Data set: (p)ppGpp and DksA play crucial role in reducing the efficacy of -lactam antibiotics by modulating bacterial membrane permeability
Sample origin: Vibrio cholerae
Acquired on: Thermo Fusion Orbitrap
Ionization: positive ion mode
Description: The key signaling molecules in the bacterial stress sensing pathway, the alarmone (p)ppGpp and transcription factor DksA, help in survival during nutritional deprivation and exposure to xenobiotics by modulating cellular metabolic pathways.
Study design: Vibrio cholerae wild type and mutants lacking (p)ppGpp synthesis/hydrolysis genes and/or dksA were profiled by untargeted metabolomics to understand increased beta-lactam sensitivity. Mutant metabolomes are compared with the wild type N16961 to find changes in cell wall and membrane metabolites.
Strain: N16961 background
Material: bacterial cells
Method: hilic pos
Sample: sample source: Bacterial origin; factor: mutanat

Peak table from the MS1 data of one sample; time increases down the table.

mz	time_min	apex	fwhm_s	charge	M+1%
691.0101	4.70	8.2e3	11	-	-
158.0826	4.70	8.2e3	11	-	-
222.1126	4.70	5.3e3	11	-	-
153.0407	4.73	5.2e4	20	-	-
159.0917	4.73	4.8e4	20	-	-
397.9849	4.73	4.7e4	25	-	-
828.9415	4.73	2.2e4	23	-	-
423.0065	4.73	1.8e4	25	-	-
116.0529	4.73	1.2e4	154	-	-
130.0652	4.73	1.0e4	12	-	-
814.9653	4.73	8.5e3	18	-	-
434.9470	4.73	6.1e3	21	-	-
546.3062	4.73	5.9e3	16	-	-
753.0117	4.76	5.3e4	21	-	-
324.0592	4.76	2.8e4	18	-	-
144.0656	4.76	2.4e4	12	-	-
826.9442	4.76	1.6e4	20	-	-
830.9388	4.76	1.3e4	20	-	-
158.0839	4.76	1.2e4	9	-	-
683.0749	4.76	6.3e3	14	-	-
740.0380	4.76	5.5e3	18	-	-
737.0378	4.79	3.3e4	21	-	-
325.0564	4.79	2.4e4	23	-	-
239.1061	4.79	1.8e4	14	-	-
757.0062	4.79	1.5e4	18	1	32
756.0121	4.79	1.4e4	18	-	-
343.1481	4.79	1.2e4	18	-	-
334.1761	4.79	1.1e4	21	-	-
665.1025	4.79	1.0e4	16	-	-
287.1063	4.79	7.4e3	18	-	-
328.0630	4.79	7.2e3	16	-	-
304.0889	4.79	7.0e3	16	-	-
277.0620	4.79	6.9e3	11	-	-
386.1532	4.79	6.9e3	14	-	-
316.0889	4.82	2.3e4	18	-	-
888.2381	4.82	2.2e4	14	-	-
284.0396	4.82	1.9e4	14	-	-
156.0517	4.82	1.8e4	21	-	-
964.1685	4.82	1.6e4	14	-	-
313.0893	4.82	1.4e4	18	-	-
331.0998	4.82	1.3e4	18	-	-
946.1973	4.82	1.3e4	16	-	-
628.1324	4.82	1.3e4	18	-	-
182.1176	4.82	1.2e4	25	-	-
246.1074	4.82	1.1e4	23	-	-
282.8307	4.82	1.0e4	11	-	-
285.3759	4.82	1.0e4	18	-	-
721.0639	4.82	7.8e3	18	-	-
681.0586	4.82	7.1e3	14	-	-
284.1494	4.82	7.0e3	12	-	-
284.3799	4.82	6.8e3	11	-	-
152.0335	4.82	6.6e3	11	-	-
314.1098	4.82	6.5e3	14	-	-
284.0489	4.82	6.4e3	11	-	-
321.9833	4.82	5.8e3	14	-	-
282.0834	4.85	6.7e4	20	1	15
320.0393	4.85	3.7e4	20	-	-
184.0466	4.85	2.9e4	20	-	-
298.0782	4.85	2.4e4	16	-	-
299.1100	4.85	2.1e4	18	-	-
850.2823	4.85	2.0e4	12	1	45
338.0499	4.85	1.6e4	20	-	-
135.0302	4.85	1.6e4	18	-	-
706.0981	4.85	1.3e4	16	-	-
284.1600	4.85	1.2e4	14	-	-
321.0471	4.85	8.6e3	18	-	-
598.1969	4.85	8.4e3	12	-	-
603.1308	4.85	7.9e3	12	-	-
583.1859	4.85	7.7e3	14	-	-
113.0459	4.85	7.4e3	25	-	-
780.0304	4.85	7.1e3	16	-	-
611.1846	4.85	7.0e3	50	-	-
332.0836	4.85	6.7e3	16	-	-
948.1945	4.85	6.0e3	12	-	-
615.4039	4.85	5.8e3	9	-	-
300.0939	4.88	6.4e4	20	1	12
283.0912	4.88	5.8e4	18	-	-
183.0626	4.88	3.5e4	20	-	-
286.0782	4.88	1.7e4	20	-	-
565.1751	4.88	1.6e4	14	-	-
566.1831	4.88	1.5e4	12	-	-
754.0151	4.88	1.4e4	20	-	-
314.0731	4.88	1.2e4	20	-	-
151.0489	4.88	1.1e4	16	-	-
738.0405	4.88	9.4e3	18	-	-
741.0325	4.88	7.0e3	16	-	-
84.0809	4.88	6.8e3	50	-	-
168.0517	4.88	6.7e3	14	-	-
103.0616	4.88	5.9e3	20	-	-
283.8163	4.88	5.8e3	12	-	-
621.1414	4.88	5.8e3	16	-	-
323.0521	4.91	5.5e4	21	-	-
627.1285	4.91	5.3e4	20	-	-
755.0088	4.91	4.4e4	21	-	-
153.0538	4.91	4.2e4	18	-	-
307.0843	4.91	3.3e4	21	-	-
962.1711	4.91	3.3e4	16	1	36
288.0938	4.91	2.8e4	21	-	-
315.1048	4.91	2.6e4	18	-	-
663.1052	4.91	2.5e4	18	1	23
739.0348	4.91	2.2e4	21	-	-
382.0669	4.91	1.4e4	18	-	-
281.0996	4.91	9.1e3	16	-	-
270.0832	4.91	8.5e3	16	-	-
329.0840	4.91	7.9e3	12	-	-
148.0605	4.91	7.6e3	21	-	-
334.0993	4.91	7.5e3	18	-	-
110.0350	4.91	6.3e3	14	-	-
307.0782	4.91	6.3e3	12	-	-
328.1365	4.91	6.3e3	16	-	-
965.1721	4.91	6.1e3	12	-	-
889.2409	4.91	5.9e3	12	-	-
227.0429	4.94	3.8e4	9	-	-
272.0991	4.94	3.7e4	20	-	-
374.2286	4.94	1.6e4	11	-	-
284.1561	4.94	1.4e4	18	-	-
194.9456	4.94	8.6e3	7	-	-
337.0657	4.94	6.9e3	20	-	-
245.0882	4.94	6.7e3	18	-	-
407.0327	4.94	6.1e3	20	-	-
184.1332	4.96	6.2e4	7	-	-
380.0135	4.96	5.4e4	25	-	-
344.0368	4.96	3.6e4	25	1	14
382.0107	4.96	2.2e4	28	-	-
812.9676	4.96	1.6e4	21	1	25
810.9703	4.96	1.4e4	20	-	-
396.9908	4.96	1.3e4	25	-	-
419.9668	4.96	1.0e4	28	-	-
904.8710	4.96	9.8e3	5	-	-
202.1438	4.96	9.3e3	21	-	-
282.0673	4.96	8.8e3	14	-	-
886.9003	4.96	8.5e3	9	-	-
444.9885	4.96	7.4e3	21	-	-
565.1268	4.96	6.9e3	7	-	-
289.1254	4.96	6.7e3	18	-	-
829.9447	4.96	5.3e3	18	-	-
433.9434	4.99	6.8e4	27	-	-
545.8500	4.99	3.7e4	11	-	-
435.9409	4.99	3.5e4	27	-	-
527.8787	4.99	3.2e4	11	-	-
203.1390	4.99	3.2e4	7	-	-
529.8759	4.99	3.0e4	11	-	-
543.8528	4.99	2.9e4	11	-	-
417.9693	4.99	2.1e4	27	-	-
469.9200	4.99	1.9e4	20	-	-
547.8473	4.99	1.6e4	18	-	-
619.7827	4.99	1.6e4	16	-	-
471.9173	4.99	1.6e4	23	-	-
603.8088	4.99	1.5e4	16	-	-
453.9462	4.99	1.3e4	21	-	-
531.8730	4.99	1.2e4	18	-	-
509.8733	4.99	1.2e4	18	-	-
605.8059	4.99	9.4e3	14	-	-
677.7414	4.99	9.1e3	16	-	-
738.5281	4.99	7.5e3	53	-	-
226.1802	4.99	6.3e3	115	-	-
473.9149	4.99	5.7e3	25	-	-
314.0638	5.02	4.2e4	12	-	-
276.1079	5.02	3.8e4	9	-	-
159.0278	5.02	1.4e4	7	-	-
407.9184	5.02	1.3e4	9	-	-
693.7151	5.02	9.7e3	12	-	-
335.9830	5.02	9.7e3	12	-	-
617.7853	5.02	9.3e3	16	-	-
621.7800	5.02	9.0e3	16	-	-
679.7383	5.02	8.7e3	14	-	-
480.3086	5.02	8.5e3	114	-	-
276.1556	5.02	8.4e3	9	-	-
452.2774	5.02	8.4e3	43	-	-
601.8113	5.02	8.3e3	16	-	-
192.1747	5.02	7.9e3	85	-	-
769.6450	5.02	6.2e3	9	-	-
587.8346	5.02	5.5e3	11	-	-
166.1227	5.05	5.3e4	7	-	-
269.0881	5.05	5.1e4	11	-	-
314.2075	5.05	3.6e4	9	-	-
167.0816	5.05	1.6e4	11	-	-
409.9157	5.05	1.1e4	9	-	-
183.1128	5.05	1.1e4	11	-	-
86.0602	5.05	1.0e4	14	-	-
417.2345	5.05	9.8e3	20	-	-
172.8514	5.05	8.9e3	52	-	-
104.0707	5.05	8.7e3	21	-	-
146.1176	5.05	8.4e3	16	-	-
695.7121	5.05	7.7e3	16	-	-
254.9304	5.05	7.4e3	9	-	-
548.5066	5.05	6.1e3	14	-	-
292.8864	5.05	5.9e3	12	-	-
479.1873	5.08	6.1e4	7	-	-
775.8552	5.08	3.0e4	7	-	-
754.9256	5.08	3.0e4	9	-	-
517.1432	5.08	2.9e4	7	-	-
794.7873	5.08	2.4e4	11	-	-
796.7846	5.08	2.4e4	11	-	-
777.8525	5.08	2.3e4	7	-	-
798.7814	5.08	2.3e4	9	-	-
773.8580	5.08	2.1e4	9	-	-
819.7114	5.08	1.8e4	11	-	-
334.1610	5.08	1.6e4	16	-	-
815.7169	5.08	1.6e4	11	-	-
817.7135	5.08	1.4e4	12	-	-
838.6439	5.08	1.4e4	14	-	-
800.7788	5.08	1.3e4	9	-	-
156.9840	5.08	1.2e4	53	-	-
840.6407	5.08	1.2e4	11	-	-
824.6670	5.08	9.7e3	11	-	-
861.5701	5.08	9.5e3	12	-	-
836.6463	5.08	9.2e3	11	-	-
822.6696	5.08	8.9e3	11	-	-
820.6723	5.08	8.5e3	9	-	-
122.0965	5.08	7.7e3	16	-	-
102.0663	5.08	6.7e3	21	-	-
450.6108	5.08	6.2e3	12	-	-
167.1179	5.11	4.0e4	7	-	-
100.1122	5.11	3.4e4	9	-	-
186.8283	5.11	2.6e4	18	-	-
318.7195	5.11	2.6e4	18	-	-
115.0867	5.11	2.2e4	9	-	-
96.9219	5.11	2.2e4	60	-	-
188.8252	5.11	1.8e4	21	-	-
452.6077	5.11	1.5e4	21	-	-
378.6752	5.11	1.4e4	16	-	-
248.7814	5.11	1.4e4	18	-	-
213.8473	5.11	9.5e3	18	-	-
456.6025	5.11	8.9e3	11	-	-
302.7456	5.11	8.7e3	14	-	-
374.6558	5.11	8.2e3	9	-	-
224.7931	5.11	8.1e3	27	-	-
296.7287	5.11	6.6e3	9	-	-
102.0340	5.11	5.6e3	32	-	-
303.1664	5.11	5.6e3	7	-	-
622.4389	5.11	5.6e3	12	-	-
320.7167	5.14	3.7e4	18	-	-
338.6880	5.14	3.2e4	18	-	-
300.1918	5.14	3.0e4	23	1	29
470.5792	5.14	2.7e4	18	-	-
144.1019	5.14	1.9e4	14	-	-
472.5764	5.14	1.6e4	14	-	-
488.5507	5.14	1.4e4	16	-	-
482.5586	5.14	1.2e4	14	-	-
558.4885	5.14	1.1e4	14	-	-
414.6180	5.14	1.1e4	21	-	-
562.4833	5.14	1.0e4	14	-	-
166.1074	5.14	1.0e4	14	-	-
528.5376	5.14	9.0e3	14	-	-
222.7960	5.14	8.2e3	30	-	-
324.7115	5.14	8.1e3	34	-	-
634.4186	5.14	8.1e3	9	-	-
394.1974	5.14	7.1e3	20	-	-
604.4679	5.14	7.0e3	12	-	-
616.4473	5.14	6.8e3	11	-	-
131.0816	5.14	6.6e3	64	-	-
266.7531	5.14	6.6e3	13	-	-
99.1169	5.14	6.0e3	20	-	-
362.9741	5.14	5.5e3	101	-	-
336.6907	5.17	5.1e4	18	-	-
334.6934	5.17	3.6e4	18	-	-
468.5819	5.17	2.9e4	18	-	-
410.6233	5.17	2.9e4	16	-	-
244.7870	5.17	2.7e4	18	-	-
159.1128	5.17	2.6e4	9	-	-
396.6465	5.17	2.4e4	18	-	-
472.3494	5.17	2.1e4	7	-	-
486.5533	5.17	2.0e4	16	-	-
392.6519	5.17	1.8e4	32	-	-
484.5559	5.17	1.8e4	18	-	-
454.6050	5.17	1.7e4	16	-	-
141.1023	5.17	1.6e4	9	-	-
340.6854	5.17	1.4e4	16	-	-
466.5847	5.17	1.2e4	14	-	-
618.4445	5.17	1.2e4	14	-	-
361.2083	5.17	1.2e4	7	2	59
134.1176	5.17	1.1e4	11	-	-
170.8543	5.17	9.8e3	16	-	-
283.2245	5.17	7.4e3	89	-	-
298.7257	5.17	6.8e3	14	-	-
864.5278	5.17	6.5e3	7	-	-
600.4728	5.17	5.8e3	11	-	-
75.0999	5.17	5.7e3	27	-	-
885.4565	5.17	5.6e3	12	-	-
262.7580	5.20	5.2e4	18	-	-
260.7609	5.20	4.4e4	20	-	-
260.1605	5.20	4.1e4	13	-	-
394.6492	5.20	3.3e4	18	-	-
246.7840	5.20	3.1e4	18	-	-
412.6207	5.20	2.7e4	18	-	-
322.7140	5.20	2.3e4	18	-	-
264.7554	5.20	2.3e4	18	-	-
544.5118	5.20	1.8e4	20	-	-
560.4856	5.20	1.5e4	11	-	-
246.1449	5.20	1.3e4	11	-	-
542.5144	5.20	1.2e4	16	-	-
287.7798	5.20	1.2e4	37	-	-
398.6439	5.20	1.2e4	16	-	-
299.9027	5.20	1.1e4	13	-	-
289.7772	5.20	1.1e4	14	-	-
546.5093	5.20	1.1e4	14	-	-
380.6725	5.20	1.1e4	29	-	-
620.4415	5.20	1.0e4	12	-	-
372.6584	5.20	9.0e3	12	-	-
283.9287	5.20	8.9e3	14	-	-
692.3770	5.20	8.6e3	12	-	-
526.5407	5.20	8.3e3	11	-	-
482.4047	5.20	7.7e3	18	-	-
191.8871	5.20	6.0e3	11	-	-
186.1601	5.23	6.9e4	9	-	-
113.1074	5.23	3.2e4	193	-	-
176.1394	5.23	2.8e4	13	-	-
156.0422	5.23	2.8e4	13	-	-
117.1387	5.23	1.8e4	124	-	-
225.9701	5.23	1.5e4	9	-	-
120.0479	5.23	1.3e4	13	-	-
152.0706	5.23	1.1e4	13	-	-
189.8900	5.23	9.5e3	30	-	-
289.2374	5.23	5.5e3	32	-	-
102.0373	5.26	5.8e4	13	-	-
104.0530	5.26	3.1e4	14	-	-
219.1339	5.26	9.2e3	14	-	-
722.5095	5.26	6.7e3	16	-	-
396.1088	5.29	3.0e4	7	-	-
620.6973	5.29	1.8e4	13	-	-
604.7233	5.29	1.7e4	13	-	-
298.1164	5.29	1.6e4	13	-	-
532.7880	5.29	1.3e4	11	-	-
514.8168	5.29	1.1e4	12	-	-
146.0271	5.29	6.8e3	7	-	-
165.1023	5.29	6.5e3	9	-	-
662.6817	5.29	6.3e3	9	-	-
222.9406	5.29	6.0e3	9	-	-
380.9282	5.32	6.6e4	11	-	-
173.0210	5.32	6.0e4	9	-	-
98.9843	5.32	5.8e4	9	-	-
553.0461	5.32	5.6e4	7	-	-
591.0020	5.32	5.4e4	7	-	-
398.8996	5.32	5.3e4	11	-	-
470.8347	5.32	5.2e4	11	-	-
472.8321	5.32	4.5e4	11	-	-
454.8607	5.32	4.2e4	11	-	-
456.8580	5.32	3.7e4	11	-	-
680.9084	5.32	3.5e4	7	-	-
382.9256	5.32	3.0e4	11	-	-
664.9346	5.32	2.9e4	7	-	-
544.7674	5.32	2.4e4	11	-	-
531.0645	5.32	2.2e4	7	-	-
682.9056	5.32	2.2e4	7	-	-
230.0958	5.32	2.1e4	9	-	-
162.1125	5.32	2.0e4	9	-	-
608.9734	5.32	1.9e4	7	-	-
754.8412	5.32	1.8e4	7	-	-
134.0812	5.32	1.7e4	13	-	-
291.0216	5.32	1.6e4	7	-	-
215.0315	5.32	1.6e4	7	-	-
474.8298	5.32	1.6e4	13	-	-
756.8383	5.32	1.6e4	7	-	-
423.9211	5.32	1.5e4	11	-	-
666.9318	5.32	1.4e4	7	-	-
364.9543	5.32	1.4e4	9	-	-
738.8671	5.32	1.3e4	7	-	-
606.7205	5.32	1.2e4	14	-	-
440.8840	5.32	1.1e4	7	-	-
622.6946	5.32	1.1e4	14	-	-
618.7000	5.32	1.1e4	13	-	-
354.2136	5.32	1.1e4	13	-	-
152.1070	5.32	1.1e4	7	-	-
400.8975	5.32	1.0e4	7	-	-
188.1281	5.32	9.4e3	11	-	-
407.9472	5.32	8.8e3	7	-	-
497.8537	5.32	8.4e3	23	-	-
178.1227	5.32	6.5e3	73	-	-
235.1904	5.32	5.4e3	32	-	-
208.1444	5.35	5.6e4	9	-	-
546.7646	5.35	3.3e4	11	-	-
162.0761	5.35	2.5e4	14	-	-
528.7934	5.35	2.2e4	13	-	-
678.6557	5.35	1.5e4	14	-	-
548.7619	5.35	1.4e4	13	-	-
602.7260	5.35	1.3e4	13	-	-
680.6530	5.35	1.2e4	13	-	-
194.9457	5.35	1.0e4	7	-	-
696.6268	5.35	9.9e3	16	-	-
512.8193	5.35	9.6e3	27	-	-
754.5855	5.35	7.5e3	27	-	-
290.1709	5.35	7.1e3	12	-	-
360.2130	5.38	3.3e4	12	1	24
406.1111	5.38	1.6e4	12	-	-
666.3014	5.38	6.8e3	11	-	-
347.1927	5.38	6.7e3	30	-	-
153.1274	5.38	5.4e3	43	-	-
189.1234	5.41	2.7e4	11	-	-
139.9148	5.41	1.4e4	37	-	-
374.2287	5.41	1.3e4	14	-	-
316.1867	5.41	1.1e4	23	-	-
317.1821	5.41	8.9e3	23	-	-
247.1111	5.41	8.1e3	9	-	-
456.6026	5.41	6.8e3	7	-	-
347.2008	5.41	5.9e3	16	-	-
282.2793	5.41	5.6e3	71	-	-
244.7920	5.41	5.2e3	9	-	-
175.0017	5.44	6.8e4	7	-	-
239.1060	5.44	3.5e4	7	-	-
